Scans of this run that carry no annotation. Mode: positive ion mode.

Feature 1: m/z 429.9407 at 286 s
strong (>30%): 385.9872 410.2326 412.2908 428.2723
medium (5-30%): 299.0783 314.9823 315.9420 327.9783 328.9896 329.9423 331.9295 355.9483 384.0522 387.0046 400.0008 411.2847 413.2950 414.2928
weak (<5%): 236.1023 267.1420 316.9563 332.9361 341.9348 357.0060 371.0048 394.2910 396.1795 398.2420

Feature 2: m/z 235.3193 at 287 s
strong (>30%): 163.0867 177.0792 191.1147 193.0645 217.1402 220.0382
medium (5-30%): 118.9778 130.9987 137.9903 142.9859 147.0846 149.1153 157.0774 159.0310 161.0856 165.0760 173.1063 175.0737 176.1042 189.0451 189.9782 199.1121 201.1375 207.0460 216.0121
weak (<5%): 134.0853 150.1464 174.1472

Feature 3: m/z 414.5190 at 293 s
strong (>30%): 126.1372 145.0932 395.0916 396.2501 397.1744 398.2258
medium (5-30%): 127.1679 155.0546 157.0584 169.0970 180.9982 183.0542 195.0688 207.0423 235.9998 242.0408 263.0950 298.0222 301.0405 327.0846 352.0013 354.1125 355.1001 370.1896 379.0851 381.2409 382.4599 384.1012

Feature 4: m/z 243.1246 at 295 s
strong (>30%): 168.0202 186.0193
medium (5-30%): 128.9287 168.9837 170.0019 172.0127 185.0624 187.0304 188.1064 199.0247 216.0738 222.7735 223.0737 224.1533 225.0736
weak (<5%): 146.1746 155.0840 157.0461 174.0551 187.1913 190.0752 200.0261 205.1468 207.0840 225.8966 226.9899 228.9520 230.0843

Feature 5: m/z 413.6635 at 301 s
strong (>30%): 343.2750 396.3218 397.2627 398.2607 399.3022
medium (5-30%): 142.0842 145.1190 150.1118 155.1033 157.1379 159.1592 169.1326 173.0771 197.1064 199.1556 207.1471 211.1864 213.0958 253.1415 342.3206 344.3026 371.3074 378.1704 394.2264 395.2744 398.4848 410.2807 411.3000

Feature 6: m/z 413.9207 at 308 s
strong (>30%): 343.2693 396.2683 412.2717
medium (5-30%): 115.0643 133.0843 143.0490 150.1140 152.0845 157.0667 159.0716 185.1777 209.2406 225.2204 280.9904 301.1157 324.2406 325.1971 368.0816 379.0843 379.9904 382.1155 391.0843 393.0518 394.1675 395.1183 397.1897 398.2376 399.3185

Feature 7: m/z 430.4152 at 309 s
strong (>30%): 412.2599 413.2576
medium (5-30%): 142.0788 157.0820 159.0998 171.0859 249.1007 287.2251 315.1168 374.1974 392.2876 394.2630 395.2918 410.9910 411.3363 414.2836 428.2514
weak (<5%): 182.2111 183.1888 200.0532 265.1855 292.0843 347.2360 371.1128 377.1543 382.1952 386.2936 402.9899

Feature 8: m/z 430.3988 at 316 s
strong (>30%): 150.1365 412.2863 413.2522
medium (5-30%): 136.1394 151.1629 178.1799 220.1634 253.1284 299.0452 380.3079 394.2531 398.2724 410.2953 411.2819 414.2605 428.2459
weak (<5%): 162.1081 169.0892 179.1871 205.1317 221.1426 275.1927 357.2369 370.2195 384.1790 385.3330 399.2440 400.3528

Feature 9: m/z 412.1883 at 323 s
strong (>30%): 145.0891 190.0572 283.1384 394.2022 395.1512 396.2560 408.2436 410.2579
medium (5-30%): 119.1302 131.1392 157.0609 159.0800 162.0890 166.2168 169.1120 178.2221 279.0948 284.1364 289.1123 301.0315 310.0007 368.2028 383.0939 392.1989 393.1951 394.3260 395.2900 409.2141

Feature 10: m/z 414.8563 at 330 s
strong (>30%): 344.2289 396.2291 413.2988
medium (5-30%): 143.1406 155.1341 157.0952 167.0915 171.1807 173.0450 195.1290 225.1025 287.0024 326.1077 327.1979 328.2871 355.1122 359.1710 368.9221 377.3076 378.1526 380.1241 386.1319 394.8046 395.1977 395.9464 397.1383 398.2668 399.2291

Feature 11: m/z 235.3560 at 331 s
strong (>30%): 158.1235 159.0483 191.1215 193.0691 199.1096 207.0973 217.1190 220.0090
medium (5-30%): 117.1171 135.0286 140.1711 145.0778 147.0631 149.1020 157.0277 163.0229 164.9891 168.0220 173.0538 175.0772 176.0810 177.2105 188.0597 189.1170 208.0512 216.1384 218.1624 221.0314

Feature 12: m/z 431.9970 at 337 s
strong (>30%): 412.2607 430.3003
medium (5-30%): 146.0807 166.0661 178.0435 195.1395 199.1019 231.2001 251.1632 269.0567 385.2270 388.9616 394.2181 396.4479 397.2817 401.1657 413.1881 414.1140 414.3073 416.1902
weak (<5%): 175.1469 198.1008 223.0691 225.0980 386.4158 395.1957 402.9417 415.0811

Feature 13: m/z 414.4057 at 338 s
strong (>30%): 378.3102 412.2920
medium (5-30%): 145.1299 197.1143 376.2505 379.2464 394.2983 395.2727 396.2757 397.2475 410.2588
weak (<5%): 142.0953 143.0523 155.1286 157.0894 159.1424 162.0625 171.1055 183.1325 209.1390 253.0898 284.1696 367.1538 380.2698 393.2122 398.2018 409.1579 411.3044

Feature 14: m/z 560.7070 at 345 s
strong (>30%): 398.2940 399.3169
medium (5-30%): 159.9904 380.3883 381.3967 382.2720 400.3032
weak (<5%): 163.1751 311.1157 314.2405 366.2402 397.4090 444.3040 541.9595

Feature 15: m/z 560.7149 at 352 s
strong (>30%): 398.3126 399.3105 544.0984
medium (5-30%): 380.3281 400.3388 541.0529 542.1481 543.1273
weak (<5%): 253.1660 366.2838 367.3126 381.2743 441.0289 443.1224 456.1666 471.0386 486.0801 514.1538 525.9761 528.7750 545.2051

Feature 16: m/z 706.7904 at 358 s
strong (>30%): 380.2985 398.3239 560.3132 561.3251
medium (5-30%): 381.2123 399.3332 400.2295 452.9841 454.0522 562.3461 574.1205 618.1793 644.1306 646.2428 669.3992 670.0244 673.9597 687.0298 687.9083 688.3859 688.9666 689.3513 690.1759
weak (<5%): 324.9281 436.2007 438.1799 634.0930 659.9117

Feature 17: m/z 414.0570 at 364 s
strong (>30%): 394.2044 395.2914 396.2943 412.2812
medium (5-30%): 150.1289 171.1226 209.1026 232.1499 241.0727 269.1234 370.2898 386.2627 397.2910 398.2262
weak (<5%): 131.0226 157.0979 169.0599 185.1243 195.0508 197.0990 256.0848 271.1100 366.0166 378.2387 382.2928 384.3177 396.9560 399.2344

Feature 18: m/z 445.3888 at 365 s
strong (>30%): 409.2148 410.2326 427.2495 428.2078
medium (5-30%): 221.1192 227.1128 264.0136 283.1318 285.1429 311.1067 325.1300 329.1812 348.2138 374.2305 386.2387 391.2391 392.2587 398.2955 399.2694 400.2082 426.1477 427.9425 429.1536
weak (<5%): 263.0836 303.2412 335.1507 356.2958 437.1472

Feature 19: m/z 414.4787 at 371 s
strong (>30%): 395.2031 396.2506 397.2452 398.2686 412.2579
medium (5-30%): 126.1156 155.1938 171.1451 180.0999 181.1617 227.1272 247.0372 251.0973 253.1234 269.1014 283.0869 285.2546 327.0686 339.0665 343.0869 355.1655 366.9728 369.1509 381.1693 382.2846 384.1302 388.4430 394.8068

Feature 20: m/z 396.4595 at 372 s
strong (>30%): 157.0851 162.1007 211.1577 296.1780 325.3361 377.2297 378.2675 380.3112 381.3599
medium (5-30%): 142.0230 145.1067 147.1033 148.1851 155.1304 159.1547 163.1671 171.0176 213.0946 235.0755 253.1637 258.1675 274.9927 319.3351 326.3625 351.0773 359.2172 376.9354 379.2771

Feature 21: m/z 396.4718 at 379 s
strong (>30%): 325.2796 333.2858 377.1522 378.1714 379.2199 380.2238
medium (5-30%): 145.1306 157.0955 175.1117 178.0531 182.1155 190.0937 220.9904 237.2397 247.2100 262.0021 281.1147 283.0959 310.2462 335.1914 337.0519 353.1439 359.0092 360.0884 363.1732 366.9786 367.9430 381.2477

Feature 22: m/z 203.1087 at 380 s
strong (>30%): 109.1063 119.0855 133.0744 145.0815 147.0895 161.1131 175.1398
medium (5-30%): 105.1448 120.1136 121.0825 148.0732 151.1791 159.0748 176.0837
weak (<5%): 110.0840 111.0223 122.9895 146.0838 160.0686 171.9907 183.0533 184.9284

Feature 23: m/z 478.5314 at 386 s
strong (>30%): 380.3080 398.3108
medium (5-30%): 381.3169 382.3007 399.3216

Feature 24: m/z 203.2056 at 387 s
strong (>30%): 107.1403 119.0958 121.1222 133.1109 147.1176 161.1441 175.1442
medium (5-30%): 109.1278 145.0975 148.1902 159.1342 176.1874
weak (<5%): 120.1270 122.0629 133.9563 160.1548 162.0350 177.9429

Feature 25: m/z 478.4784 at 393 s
strong (>30%): 380.2864 398.2875
medium (5-30%): 379.3494 381.3052 399.2913 459.1887 460.2213 461.2286
weak (<5%): 382.2465 397.3425 400.2386 421.1631 441.2272 442.1988 443.1783 462.1683

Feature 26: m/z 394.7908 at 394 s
strong (>30%): 150.1115 152.1832 164.1487 166.1706 380.2554 381.2445
medium (5-30%): 126.0936 128.1169 131.1229 141.0973 142.1089 143.0820 145.1566 157.0891 159.1137 162.1315 165.1454 171.1416 178.1754 185.1812 192.1594 213.1678 325.1829 366.2032 376.2076 377.1969 378.1797 379.3031

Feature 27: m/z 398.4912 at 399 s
strong (>30%): 145.0527 155.1188 159.1090 197.1353 253.1843 327.3400 383.2007
medium (5-30%): 117.1469 126.1420 129.0507 130.0993 133.1009 135.0266 143.1131 150.1778 170.9946 175.1469 176.1159 183.0534 186.1391 198.1398 238.0843 254.1466 355.2092 366.2717 380.3212 382.2393 384.3384

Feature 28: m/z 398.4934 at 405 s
strong (>30%): 253.1839 327.2491 396.2628
medium (5-30%): 121.0969 131.0835 142.0766 143.1145 145.1385 155.0928 157.0659 159.0850 171.0638 173.0836 185.0327 197.1180 211.1233 212.1564 213.1609 224.1430 271.1946 328.2839 380.2838 381.1317 382.2522 383.2696 384.1936
weak (<5%): 183.1375 225.1494

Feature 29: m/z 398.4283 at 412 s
strong (>30%): 157.1112 327.2615 396.2341
medium (5-30%): 129.1671 142.0698 145.0967 159.1261 164.0657 171.1425 175.0784 196.0899 201.1757 209.1467 213.0627 253.1579 254.1442 269.2236 271.1111 327.0580 328.2417 351.0352 379.2158 380.2029 381.0312 381.2399 382.1619 383.2303 384.2942

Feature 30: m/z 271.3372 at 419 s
strong (>30%): 110.9913 159.0530 169.8970 173.1157 197.0217 217.1419 219.2405 235.1683 252.2015 253.1425 254.1386
medium (5-30%): 100.1291 107.1140 133.1148 150.1502 155.9898 160.1778 170.9283 171.1842 201.9906 211.2094 227.0531 241.8656 243.1767 249.8227
weak (<5%): 105.1051 109.0482 242.0970

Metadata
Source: Fungi
Instrument: amaZon X
Preparation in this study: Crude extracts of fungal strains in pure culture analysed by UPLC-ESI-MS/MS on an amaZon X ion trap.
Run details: material: crude extract of pure fungal culture; method: UPLC-ESI-MS/MS, amaZon X; setting: root endosphere isolate
Dataset: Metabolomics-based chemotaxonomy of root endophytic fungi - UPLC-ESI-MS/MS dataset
